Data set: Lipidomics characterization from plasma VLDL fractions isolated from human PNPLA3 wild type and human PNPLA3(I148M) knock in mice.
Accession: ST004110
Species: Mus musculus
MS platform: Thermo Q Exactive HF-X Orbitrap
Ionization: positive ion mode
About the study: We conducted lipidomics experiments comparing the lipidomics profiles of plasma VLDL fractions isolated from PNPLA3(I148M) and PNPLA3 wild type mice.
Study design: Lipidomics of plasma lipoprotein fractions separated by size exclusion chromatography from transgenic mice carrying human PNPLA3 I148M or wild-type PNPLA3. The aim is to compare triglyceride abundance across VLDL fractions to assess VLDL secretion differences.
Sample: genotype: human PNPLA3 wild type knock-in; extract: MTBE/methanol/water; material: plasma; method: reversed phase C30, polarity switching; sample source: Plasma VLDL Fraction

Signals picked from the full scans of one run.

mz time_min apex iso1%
268.2997 3.37 5.2e5 20
632.4735 3.43 4.9e5 37
588.4473 3.48 8.6e5 38
487.3524 3.51 1.6e6 23
544.4211 3.54 1.4e6 33
415.4257 3.55 5.4e5 28
500.3948 3.60 1.9e6 32
456.3684 3.64 2.0e6 31
654.3324 3.67 1.1e6 34
412.3420 3.69 1.3e6 26
636.4239 3.86 1.6e6 36
358.3677 4.12 8.9e5 26
312.3622 4.24 5.7e5 22
284.2946 4.30 1.4e6 -
354.3001 4.86 7.6e5 27
524.3714 4.92 6.4e5 30
383.4441 5.23 4.8e5 -
382.4407 5.32 1.5e6 -
226.0121 5.73 6.7e5 -
284.2947 6.45 2.1e6 21
628.4998 6.65 5.7e5 -
584.4736 6.67 7.6e5 -
452.3947 6.79 6.4e5 -
672.5259 6.79 4.7e5 -
540.4474 6.80 9.1e5 -
644.4948 6.80 4.8e5 -
391.2841 6.83 2.6e6 26
413.2661 6.83 1.7e6 28
496.4210 6.84 7.4e5 -
393.2979 6.95 7.1e5 18
600.4685 6.95 5.6e5 -
408.3684 7.11 4.9e5 -
700.6074 7.25 5.0e5 -
745.6573 7.28 6.0e5 -
789.6834 7.29 1.1e6 56
699.6041 7.30 9.9e5 -
721.5856 7.30 7.5e5 55
701.6196 7.32 1.7e7 48
723.6014 7.32 7.3e6 49
746.6788 7.33 6.0e5 60
718.6467 7.38 9.0e5 45
681.6509 7.39 6.9e6 48
703.6306 7.39 5.4e6 39
702.2139 7.39 5.9e5 60
312.3258 7.66 5.8e5 20
360.3235 8.28 4.9e5 -
338.3415 8.29 1.7e6 -
729.6509 8.31 5.6e5 53
466.5348 9.66 5.3e5 43
657.5934 10.25 2.4e6 47
679.5754 10.27 1.4e6 49
393.3391 10.36 7.1e5 -
637.6247 10.40 6.0e5 47
801.5989 10.50 1.1e6 46
683.6092 10.73 6.3e5 -
801.5988 10.96 1.2e6 49
493.4730 11.09 6.1e5 37
494.5662 11.27 2.2e6 40
209.1007 11.82 6.2e5 -
393.3384 11.96 5.6e5 -
703.6552 12.04 1.7e6 24
668.6168 12.04 7.2e5 -
730.6813 12.05 7.1e5 54
707.6065 12.21 1.6e7 48
685.6246 12.23 2.6e7 50
806.5699 12.23 1.1e7 53
702.6515 12.23 4.1e6 -
703.5765 12.23 1.5e6 46
665.6559 12.24 7.3e6 45
773.6883 12.24 3.5e6 57
667.6136 12.24 1.4e6 -
744.6721 12.24 6.9e5 -
755.5568 12.24 6.1e5 48
832.5855 12.27 1.6e6 47
681.5794 12.27 4.6e5 42
376.3954 12.29 7.9e6 29
253.0906 12.29 4.8e6 8
760.6292 12.29 4.0e6 44
211.1166 12.29 9.9e5 -
267.1062 12.30 4.7e6 10
738.6475 12.32 9.2e7 45
737.6413 12.32 3.6e6 -
369.3514 12.33 1.4e6 31
745.6562 12.34 1.1e6 61
521.5046 12.34 6.9e5 45
745.6969 12.34 6.4e5 42
759.5879 12.36 2.0e7 41
570.5474 12.36 1.4e7 41
742.5611 12.36 3.8e6 44
724.6060 12.36 3.7e6 23
729.6620 12.36 2.2e6 52
764.5434 12.36 1.8e6 42
758.5819 12.36 1.3e6 -
830.6249 12.36 9.3e5 53
743.6776 12.36 9.0e5 -
569.5412 12.36 8.4e5 -
789.6829 12.36 8.4e5 57
770.6901 12.36 6.6e5 39
709.6921 12.36 4.7e5 60
859.7618 12.39 5.8e5 67
610.1845 12.43 5.5e5 59
782.5702 12.60 1.0e7 47
808.5857 12.70 1.4e6 45
758.5702 12.86 1.8e7 46
784.5856 12.90 1.5e6 53
522.5976 12.92 6.8e6 42
723.5124 12.92 1.4e6 51
726.4631 12.92 8.1e5 61
663.4542 12.93 8.2e6 49
751.5183 12.93 3.3e6 54
748.5228 12.93 7.1e5 40
680.4809 12.95 6.7e6 47
685.4361 12.95 2.8e6 45
801.4951 12.95 5.4e5 55
837.5919 12.95 5.1e5 50
747.5234 13.14 8.6e5 -
707.4916 13.14 6.6e5 -
776.0976 13.18 5.5e5 -
843.5837 13.18 4.9e5 45
753.6140 13.20 2.4e8 46
775.5955 13.20 9.6e6 49
764.6026 13.20 1.1e6 107
746.6613 13.20 5.8e5 -
774.5908 13.21 5.6e5 -
752.6081 13.23 1.7e7 -
789.6833 13.23 1.1e6 53
751.5999 13.24 5.7e5 -
723.6018 13.25 8.4e6 49
745.6573 13.25 1.1e6 -
729.6608 13.25 7.5e5 -
784.5858 13.27 1.3e6 53
721.5868 13.29 6.0e5 46
711.5669 13.51 3.9e6 41
684.2037 13.67 2.6e6 67
735.6379 13.82 1.0e6 56
713.6561 13.84 1.4e6 53
665.5820 13.84 4.9e5 42
834.6017 13.98 1.9e6 51
734.5703 14.04 7.6e5 40
760.5859 14.15 6.2e6 49
810.6014 14.38 5.3e6 52
1043.9397 14.47 6.0e5 53
983.8761 14.49 2.6e7 69
1000.9024 14.49 1.9e6 68
1071.9397 14.49 1.8e6 69
981.8604 14.49 5.4e5 51
1005.8576 14.50 1.2e7 73
1021.8312 14.50 6.9e5 72
1042.9287 14.50 5.4e5 -
550.6289 14.52 7.8e6 42
1027.9136 14.52 7.7e5 79
1003.8422 14.52 4.7e5 59
963.9072 14.53 5.0e6 71
786.6015 14.62 6.9e6 50
226.1743 14.79 5.7e5 -
758.2224 15.01 3.1e6 72
812.6165 15.07 6.0e5 52
225.1710 15.15 4.2e6 -
227.0703 15.52 6.9e5 -
636.5567 15.60 7.1e5 40
663.5803 15.79 5.5e5 -
658.6253 15.79 4.9e5 43
788.6164 15.88 7.4e5 49
610.5401 15.93 1.3e6 41
605.5840 15.95 1.6e6 37
832.2413 16.17 2.5e6 80
565.5671 16.18 5.7e5 42
587.5493 16.18 4.7e5 44
261.0658 16.23 4.8e5 -
505.5095 16.58 4.6e5 -
769.5954 16.75 4.5e5 51
764.6406 16.76 5.2e5 56
906.2602 16.98 2.2e6 83
813.6850 17.03 9.4e5 52
691.6117 17.11 3.2e6 51
686.6569 17.11 2.8e6 45
669.6296 17.11 2.0e6 47
649.6609 17.11 1.1e6 49
671.6422 17.11 9.3e5 50
757.6936 17.11 8.9e5 51
369.3515 17.13 7.1e5 31
939.8500 17.13 4.6e5 54
246.1014 17.39 6.0e5 -
771.6116 17.57 6.0e5 61
766.6563 17.58 7.7e5 56
980.2793 17.63 1.7e6 97
961.8319 17.66 9.6e5 65
939.8502 17.69 8.3e5 70
967.8810 17.95 3.1e6 65
989.8628 17.95 3.0e6 69
947.9123 17.95 1.1e6 70
1054.2979 18.14 1.6e6 100
967.8810 18.49 5.5e6 64
989.8629 18.49 5.3e6 69
947.9125 18.49 1.3e6 65
985.9100 18.49 9.2e5 32
984.9081 18.49 9.2e5 -
1055.9449 18.49 5.8e5 95
1128.3175 18.56 1.3e6 102
327.2504 18.73 2.4e6 -
